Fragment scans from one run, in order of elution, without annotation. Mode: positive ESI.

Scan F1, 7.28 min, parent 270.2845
[79.0524,78%]
[85.0212,91%]
[98.1003,91%]
[115.1032,66%]
[124.1191,88%]
[141.1288,62%]
[159.1584,62%]
[177.1238,69%]
[205.2032,100%]
[228.1212,94%]
[268.2687,97%]

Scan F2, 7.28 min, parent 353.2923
[75.0253,14%]
[77.0049,11%]
[79.0215,6%]
[85.1019,4%]
[93.0352,7%]
[95.0166,20%]
[99.0639,5%]
[107.0509,4%]
[117.0734,14%]
[131.0878,8%]
[132.0912,7%]
[145.1028,9%]
[147.0843,10%]
[149.1021,5%]
[253.2901,4%]
[313.2943,27%]
[314.2999,5%]
[331.3022,100%]
[332.3113,21%]
[349.3120,17%]
[350.3152,11%]

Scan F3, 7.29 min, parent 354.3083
[75.0258,4%]
[77.0058,7%]
[93.0346,5%]
[95.0150,15%]
[97.1013,5%]
[117.0731,10%]
[131.0880,13%]
[135.0833,4%]
[147.0831,6%]
[313.2935,27%]
[314.2932,5%]
[331.3035,100%]
[332.3043,26%]
[333.3003,6%]
[349.3136,16%]

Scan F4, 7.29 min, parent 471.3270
[171.0139,9%]
[180.0807,7%]
[195.1026,10%]
[211.1476,6%]
[232.9964,8%]
[235.9704,5%]
[239.1169,6%]
[240.9163,6%]
[245.2246,7%]
[247.0088,5%]
[269.9163,5%]
[319.2599,9%]
[358.2322,6%]
[396.2878,7%]
[417.2184,5%]
[423.3369,5%]
[433.4857,6%]
[450.8314,6%]
[462.2493,7%]
[468.3214,6%]
[469.3246,13%]
[471.3269,100%]

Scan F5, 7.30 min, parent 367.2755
[84.0538,52%]
[112.9816,37%]
[117.0920,37%]
[131.0721,61%]
[136.0403,57%]
[171.1184,43%]
[180.1494,44%]
[193.0901,100%]
[197.0919,61%]
[204.1281,39%]
[267.1708,37%]
[313.8022,43%]
[324.3298,43%]
[333.3026,35%]
[345.7821,91%]
[365.1283,76%]
[365.1801,83%]
[365.2675,48%]

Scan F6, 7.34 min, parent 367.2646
[117.0894,8%]
[194.1234,9%]
[255.2206,7%]
[256.1318,5%]
[287.3123,12%]
[292.9735,8%]
[309.2614,5%]
[335.2720,7%]
[365.2928,10%]
[367.2622,100%]

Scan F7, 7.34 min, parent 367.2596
[123.9985,5%]
[125.0221,6%]
[235.0281,5%]
[269.1621,7%]
[305.2563,5%]
[310.3070,6%]
[323.0486,6%]
[328.2284,4%]
[354.9191,5%]
[365.1273,12%]
[365.1790,6%]
[367.2635,100%]

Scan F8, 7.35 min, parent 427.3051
[84.0812,5%]
[95.0154,6%]
[123.1143,4%]
[129.1068,7%]
[143.0163,4%]
[155.9827,5%]
[158.9836,4%]
[168.0559,4%]
[171.0133,12%]
[195.1637,5%]
[256.1465,5%]
[319.1522,5%]
[346.9789,4%]
[366.1976,5%]
[385.2709,7%]
[387.2678,6%]
[393.2651,6%]
[407.3206,8%]
[409.2808,8%]
[425.2812,14%]
[425.3691,4%]
[427.3027,100%]

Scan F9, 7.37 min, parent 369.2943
[85.0267,10%]
[111.0054,7%]
[137.1223,6%]
[169.0594,8%]
[221.0820,5%]
[243.0855,6%]
[285.0128,5%]
[290.1644,8%]
[293.1340,5%]
[294.2625,7%]
[295.2216,7%]
[299.0463,7%]
[299.2805,6%]
[300.8015,6%]
[309.9625,5%]
[311.2883,7%]
[325.3684,4%]
[331.3040,6%]
[350.3429,5%]
[367.2647,55%]
[367.3328,4%]
[369.2917,100%]

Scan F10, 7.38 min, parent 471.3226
[97.0262,45%]
[121.1004,46%]
[147.0805,50%]
[152.9990,66%]
[171.0050,59%]
[189.1265,61%]
[194.9379,100%]
[197.0107,50%]
[212.9492,50%]
[213.0233,59%]
[228.9964,50%]
[235.9734,63%]
[254.1627,48%]
[272.9296,52%]
[273.2482,46%]
[323.1196,61%]
[397.2549,50%]
[414.0481,66%]
[468.3723,73%]
[469.2724,64%]
[469.3202,46%]
[469.3598,61%]

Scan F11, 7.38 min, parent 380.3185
[78.0051,46%]
[94.0319,70%]
[99.1207,90%]
[113.0350,76%]
[121.0329,46%]
[127.0006,76%]
[129.0443,48%]
[141.0691,64%]
[145.0476,44%]
[169.1042,56%]
[187.0862,58%]
[222.8892,44%]
[245.1401,48%]
[257.0048,90%]
[281.1396,44%]
[282.9257,86%]
[312.2854,50%]
[329.2656,100%]
[341.2184,54%]
[345.2764,70%]
[363.3151,74%]
[365.3021,62%]

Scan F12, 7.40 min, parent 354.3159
[75.0259,10%]
[77.0047,5%]
[79.0210,5%]
[93.0371,7%]
[95.0157,13%]
[99.0618,6%]
[107.0514,8%]
[113.0788,4%]
[117.0716,13%]
[131.0886,17%]
[135.0846,6%]
[147.0824,8%]
[149.0992,8%]
[313.2926,19%]
[314.2965,8%]
[331.3018,100%]
[332.3034,26%]
[333.3051,5%]
[349.3127,18%]
[350.3182,6%]
[354.3199,65%]

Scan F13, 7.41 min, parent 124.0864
[123.0913,7%]
[123.1161,6%]
[124.0384,5%]
[124.0868,100%]

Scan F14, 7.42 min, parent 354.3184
[75.0253,10%]
[77.0045,9%]
[95.0164,11%]
[117.0722,17%]
[121.0680,5%]
[127.0951,4%]
[131.0882,15%]
[147.0844,13%]
[149.0996,5%]
[313.2915,26%]
[314.2967,10%]
[315.2922,6%]
[331.3041,100%]
[332.3049,27%]
[333.3075,5%]
[349.3141,24%]
[350.3183,5%]
[354.3187,58%]

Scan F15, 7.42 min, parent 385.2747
[95.0383,8%]
[114.0110,16%]
[127.0187,7%]
[128.0276,8%]
[132.9955,13%]
[138.0659,7%]
[143.0143,91%]
[144.0142,27%]
[151.0588,8%]
[157.0277,18%]
[199.0837,8%]
[204.0425,7%]
[213.0898,12%]
[231.1626,11%]
[267.9758,9%]
[277.2506,7%]
[281.2829,8%]
[382.7471,9%]
[383.2204,8%]
[383.2724,65%]
[383.3333,8%]
[385.2723,100%]

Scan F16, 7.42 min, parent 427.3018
[80.9495,6%]
[97.0630,6%]
[121.0283,6%]
[122.9627,7%]
[168.0565,7%]
[171.0117,5%]
[175.1360,6%]
[198.1384,5%]
[199.0499,5%]
[202.1664,7%]
[203.1327,5%]
[215.1838,5%]
[253.1080,4%]
[300.1096,7%]
[319.2725,7%]
[349.4215,6%]
[370.0717,5%]
[382.3363,5%]
[409.1441,8%]
[425.2511,7%]
[425.2956,9%]
[427.3038,100%]

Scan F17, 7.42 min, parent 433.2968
[135.0857,11%]
[172.9942,23%]
[173.0173,11%]
[179.0057,19%]
[197.0121,15%]
[198.9941,13%]
[199.0110,11%]
[199.9901,13%]
[213.0076,17%]
[214.9824,20%]
[225.0784,13%]
[227.0116,11%]
[230.0002,24%]
[233.0039,29%]
[247.0096,39%]
[281.1025,12%]
[290.1684,11%]
[384.2261,12%]
[408.3046,19%]
[409.2849,14%]
[413.2865,11%]
[433.2941,100%]

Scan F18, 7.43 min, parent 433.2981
[194.9930,18%]
[196.9771,16%]
[197.0096,21%]
[198.0166,15%]
[199.0098,14%]
[199.9921,11%]
[210.9993,10%]
[213.0065,28%]
[214.9957,20%]
[216.9950,11%]
[228.9998,31%]
[231.0215,10%]
[232.9967,34%]
[247.0179,17%]
[267.0870,12%]
[283.0866,18%]
[283.2673,10%]
[311.0673,10%]
[319.1861,12%]
[411.2982,12%]
[430.2981,11%]
[433.2946,100%]

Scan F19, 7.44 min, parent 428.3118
[158.9976,34%]
[170.9345,39%]
[171.0143,100%]
[196.9743,29%]
[214.9842,22%]
[249.0596,26%]
[283.2005,32%]
[385.2750,78%]
[386.2823,19%]
[407.2971,46%]
[409.2595,22%]
[409.3286,20%]
[413.2318,25%]
[413.3553,32%]
[425.3206,25%]
[428.3089,100%]

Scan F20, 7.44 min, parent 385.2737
[93.0777,4%]
[115.0172,3%]
[121.1021,3%]
[132.9886,9%]
[133.0279,3%]
[133.9937,4%]
[135.1175,3%]
[142.9892,3%]
[143.0145,72%]
[144.0131,7%]
[149.1342,3%]
[172.1426,3%]
[199.0711,6%]
[216.1070,3%]
[231.1491,4%]
[360.3062,4%]
[367.3383,4%]
[368.2641,3%]
[383.2761,27%]
[385.2751,100%]

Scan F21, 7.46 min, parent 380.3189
[77.0073,80%]
[81.0694,46%]
[85.1035,100%]
[96.0151,49%]
[128.1047,72%]
[131.0250,48%]
[145.0425,85%]
[145.0890,48%]
[155.0067,38%]
[179.0917,29%]
[251.1104,35%]
[254.2933,48%]
[305.0964,45%]
[351.3230,55%]
[360.8851,34%]
[363.3185,75%]
[365.3027,28%]
[378.2953,32%]
[378.3354,37%]

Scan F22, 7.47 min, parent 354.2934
[75.0255,18%]
[77.0052,20%]
[83.0857,7%]
[85.0471,5%]
[87.0285,6%]
[95.0158,5%]
[97.0454,4%]
[107.0506,7%]
[117.0734,29%]
[127.0935,5%]
[131.0876,11%]
[135.0836,5%]
[145.1059,5%]
[147.0834,14%]
[163.1141,5%]
[313.2928,40%]
[314.2948,6%]
[331.3036,100%]
[332.3044,27%]
[333.3034,7%]
[349.3163,15%]
[350.3193,6%]

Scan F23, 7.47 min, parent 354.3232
[75.0261,8%]
[77.0060,8%]
[79.0205,5%]
[95.0157,10%]
[117.0726,9%]
[131.0884,10%]
[147.0831,8%]
[149.0988,4%]
[313.2921,23%]
[314.2954,5%]
[331.3034,100%]
[332.3059,21%]
[333.3053,4%]
[349.3136,16%]
[350.3140,5%]
[354.3190,62%]

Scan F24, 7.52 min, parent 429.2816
[105.0708,8%]
[107.0821,11%]
[118.0745,11%]
[155.0203,9%]
[157.0027,22%]
[157.0647,10%]
[164.9854,12%]
[169.0324,9%]
[191.0102,12%]
[197.0075,17%]
[213.0035,11%]
[217.0075,9%]
[221.2251,11%]
[232.9865,10%]
[247.1717,11%]
[293.1895,12%]
[295.1199,12%]
[407.3047,10%]
[409.2710,9%]
[427.2148,16%]
[427.3048,100%]
[429.2876,52%]

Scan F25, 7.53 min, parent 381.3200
[77.0005,47%]
[85.1038,41%]
[94.0329,53%]
[101.0991,88%]
[112.0384,41%]
[121.0342,69%]
[129.0197,53%]
[143.0211,75%]
[145.0422,100%]
[145.0841,61%]
[149.0951,51%]
[197.0882,47%]
[227.0126,49%]
[239.1392,41%]
[331.1902,41%]
[363.0388,53%]
[363.3338,98%]
[365.2961,49%]
[366.3181,86%]
[374.9372,45%]
[377.3415,61%]
[379.3228,55%]

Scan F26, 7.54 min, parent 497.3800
[115.0545,7%]
[122.1039,7%]
[137.0086,11%]
[145.1038,5%]
[173.0113,6%]
[193.1507,7%]
[221.1514,6%]
[239.1170,5%]
[243.1676,5%]
[245.0724,7%]
[283.2715,11%]
[377.2696,5%]
[444.7134,7%]
[452.1262,7%]
[459.1873,5%]
[474.0076,5%]
[492.2827,9%]
[494.5657,77%]
[495.2558,7%]
[495.3359,17%]
[495.5667,13%]
[497.3805,100%]

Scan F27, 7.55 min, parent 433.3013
[138.9936,9%]
[173.1333,7%]
[195.0009,12%]
[196.9768,10%]
[197.0133,14%]
[198.9908,21%]
[213.0091,41%]
[214.9899,15%]
[215.0178,8%]
[215.9822,10%]
[217.0160,8%]
[229.0025,28%]
[231.0129,12%]
[232.9990,26%]
[247.0157,37%]
[249.0084,8%]
[267.0917,16%]
[283.2646,12%]
[317.0920,8%]
[351.1837,8%]
[431.2675,14%]
[433.2972,100%]

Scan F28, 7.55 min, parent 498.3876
[87.0439,50%]
[125.1326,23%]
[145.1061,25%]
[149.1314,23%]
[153.0071,31%]
[155.0077,20%]
[175.1425,22%]
[177.1088,23%]
[189.1735,44%]
[197.0997,28%]
[203.1259,52%]
[223.1160,20%]
[227.1119,39%]
[229.0005,22%]
[229.2002,48%]
[289.2621,33%]
[391.2974,34%]
[437.2007,26%]
[441.2480,27%]
[483.3308,44%]
[495.5639,43%]
[498.3849,100%]

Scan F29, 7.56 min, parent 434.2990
[157.1066,18%]
[164.9830,17%]
[181.9866,17%]
[194.9940,16%]
[197.0107,100%]
[198.9930,48%]
[209.1511,16%]
[210.9926,36%]
[213.0027,68%]
[214.9853,67%]
[215.0203,26%]
[216.9955,48%]
[228.9975,73%]
[231.0165,29%]
[232.9944,21%]
[247.0149,41%]
[248.0131,17%]
[267.0934,28%]
[283.0908,20%]
[296.1667,18%]
[317.0854,24%]
[434.3022,88%]

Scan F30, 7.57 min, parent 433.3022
[98.9846,12%]
[180.9796,15%]
[197.0135,67%]
[198.0079,12%]
[199.9979,14%]
[213.0089,55%]
[214.9896,20%]
[219.0065,11%]
[229.0001,53%]
[231.0158,14%]
[232.9925,17%]
[233.0234,10%]
[247.0149,32%]
[265.0757,13%]
[281.1059,19%]
[283.2601,17%]
[409.2876,11%]
[431.1953,18%]
[431.2565,16%]
[431.2939,15%]
[431.3990,13%]
[433.2998,100%]

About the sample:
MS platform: maXis
Study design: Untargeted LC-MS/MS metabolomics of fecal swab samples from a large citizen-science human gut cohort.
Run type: blank
Dataset: AmericanGut3K dataset
Keywords: Fecal
Repository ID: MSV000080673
